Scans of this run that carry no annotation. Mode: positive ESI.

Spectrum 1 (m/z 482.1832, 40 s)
#Ion m/z, Rel. Int. (%)
96.077, 8
135.007, 9
140.069, 100
141.073, 19
200.048, 14
204.997, 7
210.013, 7
247.037, 9
261.025, 13
365.109, 12

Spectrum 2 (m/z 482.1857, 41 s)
#Ion m/z, Rel. Int. (%)
140.068, 100
187.011, 8
188.021, 12
207.023, 7
246.059, 7
247.041, 16
261.030, 17
263.055, 8
267.044, 6
321.045, 8

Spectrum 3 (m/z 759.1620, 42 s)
#Ion m/z, Rel. Int. (%)
261.028, 17
279.040, 65
297.044, 16
321.050, 99
322.052, 21
417.050, 22
435.054, 41
483.103, 100
603.142, 33
604.151, 19

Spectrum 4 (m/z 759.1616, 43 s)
#Ion m/z, Rel. Int. (%)
261.032, 17
279.042, 37
321.050, 50
393.072, 19
417.051, 25
435.059, 20
437.055, 13
483.102, 100
484.102, 10
603.148, 10

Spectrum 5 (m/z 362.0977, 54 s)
#Ion m/z, Rel. Int. (%)
97.029, 46
105.037, 51
114.015, 44
143.022, 51
163.069, 46
170.035, 76
182.031, 70
261.033, 98
305.075, 76
347.089, 100

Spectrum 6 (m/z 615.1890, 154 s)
#Ion m/z, Rel. Int. (%)
156.008, 2
279.088, 3
301.072, 15
302.075, 3
337.106, 100
338.106, 33
339.117, 4
398.986, 3
433.990, 2
576.577, 3

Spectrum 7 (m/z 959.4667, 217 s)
#Ion m/z, Rel. Int. (%)
183.150, 16
189.128, 4
211.148, 14
286.177, 100
287.179, 18
385.247, 4
687.307, 4
858.399, 6
858.919, 5
956.091, 3

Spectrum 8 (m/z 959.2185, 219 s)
#Ion m/z, Rel. Int. (%)
86.098, 5
183.149, 16
189.120, 6
211.146, 23
286.179, 100
287.177, 7
385.248, 8
858.381, 5
858.902, 10
887.666, 5

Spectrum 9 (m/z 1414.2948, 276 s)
#Ion m/z, Rel. Int. (%)
183.148, 60
185.164, 32
211.145, 51
213.158, 68
310.211, 100
423.296, 59
453.246, 54
552.319, 33
1361.273, 35
1361.514, 41

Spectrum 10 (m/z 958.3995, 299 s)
#Ion m/z, Rel. Int. (%)
129.102, 20
183.149, 38
198.126, 22
211.145, 25
226.117, 100
323.172, 24
340.173, 21
436.254, 28
578.330, 21
629.319, 22

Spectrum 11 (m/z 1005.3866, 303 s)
#Ion m/z, Rel. Int. (%)
115.088, 17
169.132, 21
183.150, 45
198.123, 29
211.144, 26
226.118, 100
323.169, 21
453.248, 26
507.218, 18
511.285, 16

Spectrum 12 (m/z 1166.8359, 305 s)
#Ion m/z, Rel. Int. (%)
183.150, 44
198.123, 29
211.145, 32
226.119, 100
323.172, 25
327.166, 30
436.253, 42
440.246, 22
598.302, 31
624.378, 24

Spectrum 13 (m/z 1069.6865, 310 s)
#Ion m/z, Rel. Int. (%)
183.150, 57
226.118, 100
309.155, 23
323.172, 38
354.174, 28
422.242, 20
436.252, 30
453.248, 20
511.286, 23
624.376, 26

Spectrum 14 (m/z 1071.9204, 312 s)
#Ion m/z, Rel. Int. (%)
183.151, 54
211.146, 33
226.118, 100
226.152, 24
298.174, 24
323.171, 27
327.165, 39
436.255, 39
511.289, 42
624.369, 26

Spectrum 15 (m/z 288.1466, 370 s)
#Ion m/z, Rel. Int. (%)
131.002, 6
143.000, 6
162.941, 5
211.100, 16
229.110, 18
247.119, 55
248.125, 11
265.136, 100
266.133, 26
283.147, 6

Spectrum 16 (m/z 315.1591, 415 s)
#Ion m/z, Rel. Int. (%)
149.015, 10
149.059, 20
239.130, 14
251.073, 10
257.140, 26
267.057, 9
275.150, 100
276.155, 14
293.162, 42
311.174, 10

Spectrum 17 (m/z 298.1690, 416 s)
#Ion m/z, Rel. Int. (%)
213.079, 10
239.134, 19
257.158, 12
271.078, 8
275.154, 100
276.154, 14
277.154, 9
279.147, 11
293.163, 42
294.168, 10

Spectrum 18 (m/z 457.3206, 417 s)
#Ion m/z, Rel. Int. (%)
239.133, 13
257.143, 25
275.154, 100
276.156, 12
277.188, 5
293.164, 48
294.169, 4
311.176, 4

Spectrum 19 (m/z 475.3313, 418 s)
#Ion m/z, Rel. Int. (%)
239.133, 14
257.143, 20
258.146, 3
275.153, 100
276.159, 12
293.165, 48
294.165, 4
311.172, 5

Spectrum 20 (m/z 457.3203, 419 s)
#Ion m/z, Rel. Int. (%)
239.133, 16
240.137, 3
257.142, 26
258.147, 4
275.153, 100
276.157, 11
277.186, 9
293.164, 52
294.169, 6
311.175, 9

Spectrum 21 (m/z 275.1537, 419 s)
#Ion m/z, Rel. Int. (%)
210.034, 2
219.828, 2
223.156, 4
239.130, 22
240.136, 5
241.163, 3
256.272, 3
257.142, 26
258.147, 9
275.154, 100

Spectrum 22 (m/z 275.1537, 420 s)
#Ion m/z, Rel. Int. (%)
84.962, 3
164.078, 3
223.161, 3
233.107, 3
239.055, 3
239.131, 20
240.142, 3
257.143, 38
258.147, 3
275.154, 100

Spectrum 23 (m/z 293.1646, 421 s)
#Ion m/z, Rel. Int. (%)
160.971, 3
237.894, 4
239.130, 32
253.130, 4
257.142, 33
258.145, 4
275.154, 100
275.236, 3
276.158, 15
293.166, 44

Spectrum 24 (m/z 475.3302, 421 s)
#Ion m/z, Rel. Int. (%)
239.136, 15
257.145, 12
258.146, 5
275.155, 100
276.155, 17
293.162, 53
294.164, 6
311.182, 7
457.327, 5
473.212, 5

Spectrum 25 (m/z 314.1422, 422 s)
#Ion m/z, Rel. Int. (%)
105.035, 24
149.059, 32
239.133, 13
257.145, 22
271.100, 12
275.154, 100
276.157, 11
293.165, 46
308.146, 11
311.182, 17

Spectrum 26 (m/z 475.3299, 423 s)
#Ion m/z, Rel. Int. (%)
124.065, 6
180.006, 6
239.132, 25
257.143, 39
258.143, 8
275.156, 100
276.154, 16
293.165, 47
294.171, 7
311.177, 7

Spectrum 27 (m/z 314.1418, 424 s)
#Ion m/z, Rel. Int. (%)
104.064, 7
105.036, 8
149.062, 29
178.979, 7
239.129, 12
257.145, 17
271.104, 9
275.154, 100
276.152, 11
293.162, 30

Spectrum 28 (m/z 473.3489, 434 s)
#Ion m/z, Rel. Int. (%)
131.002, 23
149.013, 28
167.022, 43
217.127, 45
223.049, 57
285.175, 29
303.184, 100
322.224, 34
359.212, 58
377.221, 52

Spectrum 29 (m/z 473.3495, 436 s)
#Ion m/z, Rel. Int. (%)
167.022, 35
217.129, 43
223.048, 87
303.186, 100
321.194, 31
322.225, 36
322.730, 24
359.213, 35
377.220, 22
473.346, 32

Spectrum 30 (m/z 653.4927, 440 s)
#Ion m/z, Rel. Int. (%)
231.091, 5
244.128, 5
323.256, 4
325.233, 100
326.242, 22
337.114, 16
348.243, 5
351.251, 81
352.252, 6
576.003, 4

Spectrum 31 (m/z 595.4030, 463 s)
#Ion m/z, Rel. Int. (%)
301.201, 4
317.180, 69
317.234, 2
318.183, 22
319.160, 2
335.189, 100
336.193, 20
337.199, 4
339.184, 2
353.206, 4

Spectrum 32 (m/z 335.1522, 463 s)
#Ion m/z, Rel. Int. (%)
128.986, 14
131.000, 18
157.015, 19
170.999, 21
182.999, 15
189.008, 24
199.032, 16
317.179, 100
318.182, 15
333.154, 21

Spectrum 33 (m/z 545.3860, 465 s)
#Ion m/z, Rel. Int. (%)
317.181, 52
318.185, 10
335.190, 100
336.193, 11
337.201, 2
427.275, 2

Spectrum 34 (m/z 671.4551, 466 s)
#Ion m/z, Rel. Int. (%)
184.075, 10
317.180, 76
318.181, 21
319.199, 11
335.188, 100
336.192, 13
337.208, 47
355.211, 9
369.216, 9
387.236, 10

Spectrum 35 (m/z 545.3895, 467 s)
#Ion m/z, Rel. Int. (%)
132.989, 3
317.179, 50
318.182, 12
319.181, 3
321.199, 3
335.191, 100
336.198, 14
337.203, 6
353.203, 3
528.487, 4

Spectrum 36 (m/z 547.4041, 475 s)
#Ion m/z, Rel. Int. (%)
293.179, 22
311.190, 100
312.193, 15
329.199, 79
330.206, 13
331.200, 2

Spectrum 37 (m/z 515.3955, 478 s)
#Ion m/z, Rel. Int. (%)
149.014, 26
167.023, 41
223.048, 91
231.144, 69
313.204, 44
331.216, 100
350.256, 58
350.760, 41
387.241, 38
405.253, 25

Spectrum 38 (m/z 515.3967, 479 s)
#Ion m/z, Rel. Int. (%)
112.029, 27
167.024, 22
223.051, 54
231.142, 54
313.205, 27
331.216, 100
350.259, 54
350.762, 24
387.241, 50
405.252, 32

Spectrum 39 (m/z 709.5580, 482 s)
#Ion m/z, Rel. Int. (%)
184.077, 4
343.190, 3
353.267, 100
354.269, 12
361.207, 2
363.261, 4
377.263, 4
379.282, 78
380.287, 16

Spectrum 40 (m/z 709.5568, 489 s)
#Ion m/z, Rel. Int. (%)
184.076, 5
337.194, 2
351.260, 4
353.267, 36
354.270, 10
379.283, 100
380.284, 25
427.325, 3

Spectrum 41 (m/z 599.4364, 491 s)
#Ion m/z, Rel. Int. (%)
319.194, 26
320.200, 8
321.226, 2
322.230, 2
337.207, 100
338.211, 23
339.233, 3
340.237, 2
355.217, 25
356.216, 5

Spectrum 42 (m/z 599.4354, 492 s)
#Ion m/z, Rel. Int. (%)
303.217, 2
319.194, 28
320.198, 3
337.205, 100
338.209, 21
355.219, 18
356.230, 3

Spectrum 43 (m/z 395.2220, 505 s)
#Ion m/z, Rel. Int. (%)
131.000, 31
173.015, 42
174.992, 100
176.985, 41
177.009, 29
189.006, 40
191.002, 42
203.021, 28
313.167, 28
367.197, 28

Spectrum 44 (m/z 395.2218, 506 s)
#Ion m/z, Rel. Int. (%)
144.995, 20
156.978, 21
158.018, 23
173.009, 24
174.991, 100
176.986, 28
177.006, 27
185.013, 19
189.004, 66
191.023, 22

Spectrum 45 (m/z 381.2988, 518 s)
#Ion m/z, Rel. Int. (%)
140.987, 45
170.996, 63
174.989, 100
181.052, 40
185.013, 76
187.008, 41
189.006, 82
191.001, 53
199.026, 49
203.022, 62

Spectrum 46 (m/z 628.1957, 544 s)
#Ion m/z, Rel. Int. (%)
223.065, 88
225.044, 44
285.008, 44
287.009, 21
299.065, 100
341.023, 20
355.070, 75
356.068, 24
357.072, 22
359.032, 24

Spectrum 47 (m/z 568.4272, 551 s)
#Ion m/z, Rel. Int. (%)
197.135, 10
209.132, 8
224.154, 9
282.281, 100
283.283, 31
299.304, 12
309.324, 18
310.312, 90
311.314, 31
327.338, 10

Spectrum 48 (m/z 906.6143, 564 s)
#Ion m/z, Rel. Int. (%)
184.073, 7
206.102, 7
220.044, 8
263.236, 6
268.058, 9
305.988, 14
603.532, 100
604.533, 29
605.543, 18
822.566, 5

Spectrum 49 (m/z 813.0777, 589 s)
#Ion m/z, Rel. Int. (%)
117.104, 13
175.133, 23
184.074, 100
389.250, 29
447.291, 13
505.338, 14
506.338, 12
563.379, 18
621.414, 24
622.411, 12

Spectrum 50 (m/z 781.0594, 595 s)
#Ion m/z, Rel. Int. (%)
87.048, 11
117.091, 15
184.073, 100
233.177, 12
392.294, 11
417.249, 19
475.289, 33
533.329, 23
649.418, 14
707.461, 18

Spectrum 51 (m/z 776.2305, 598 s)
#Ion m/z, Rel. Int. (%)
223.064, 48
281.051, 21
285.009, 33
299.062, 69
355.070, 100
356.072, 62
357.066, 30
359.029, 63
371.102, 41
429.087, 42

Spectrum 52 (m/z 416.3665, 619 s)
#Ion m/z, Rel. Int. (%)
122.069, 6
130.079, 5
150.067, 9
151.076, 100
151.113, 7
152.081, 8
163.075, 8
165.090, 5
191.108, 18
416.364, 11

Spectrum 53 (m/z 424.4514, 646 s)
#Ion m/z, Rel. Int. (%)
95.087, 4
109.105, 5
135.080, 4
173.979, 4
181.060, 4
200.211, 10
218.141, 4
255.057, 4
281.046, 4
424.455, 100

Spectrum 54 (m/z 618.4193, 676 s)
#Ion m/z, Rel. Int. (%)
121.072, 45
209.123, 65
253.079, 45
291.238, 94
292.236, 34
349.967, 30
475.993, 31
477.984, 47
515.322, 35
540.009, 100

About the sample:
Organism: Homo sapiens
Mass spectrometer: maXis
Sample: method: positive ESI, C18 RP-UPLC, maXis Impact, 10 uL injection; clinical group: healthy; extract: methanol-water (4:1); material: breast milk
Keywords: breast milk, GNPS, SEED CMI
